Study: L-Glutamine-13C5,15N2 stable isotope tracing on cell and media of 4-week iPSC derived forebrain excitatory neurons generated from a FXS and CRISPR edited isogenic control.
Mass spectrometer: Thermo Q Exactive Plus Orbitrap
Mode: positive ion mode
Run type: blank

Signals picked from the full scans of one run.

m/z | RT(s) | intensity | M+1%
281.920 | 650 | 6.2e4 | -
228.171 | 650 | 5.9e4 | -
383.217 | 650 | 5.6e4 | -
358.233 | 650 | 5.0e4 | -
212.165 | 650 | 4.7e4 | -
150.075 | 650 | 4.6e4 | -
398.265 | 650 | 4.6e4 | -
191.179 | 650 | 4.5e4 | -
222.104 | 650 | 4.1e4 | -
338.923 | 650 | 4.1e4 | -
212.082 | 650 | 3.9e4 | -
200.237 | 650 | 3.9e4 | -
241.180 | 650 | 3.5e4 | -
229.118 | 650 | 3.5e4 | -
284.197 | 651 | 2.8e5 | -
335.145 | 651 | 2.3e5 | 16
202.997 | 651 | 2.0e5 | -
268.177 | 651 | 1.8e5 | -
429.114 | 651 | 1.4e5 | -
298.129 | 651 | 1.1e5 | -
278.862 | 651 | 7.6e4 | -
322.946 | 651 | 7.2e4 | -
401.869 | 651 | 6.7e4 | -
290.123 | 651 | 5.7e4 | -
246.021 | 651 | 4.1e4 | -
262.888 | 653 | 3.4e5 | -
183.965 | 653 | 2.5e5 | -
388.181 | 653 | 1.1e5 | -
258.110 | 653 | 4.8e4 | -
279.101 | 653 | 4.8e4 | -
105.034 | 653 | 4.6e4 | -
87.045 | 653 | 4.5e4 | -
123.067 | 653 | 4.2e4 | -
193.097 | 653 | 3.9e4 | -
398.232 | 653 | 3.4e4 | -
90.092 | 654 | 1.0e6 | -
164.921 | 654 | 3.2e5 | -
224.979 | 654 | 2.1e5 | -
284.870 | 654 | 6.6e4 | -
111.075 | 654 | 5.3e4 | -
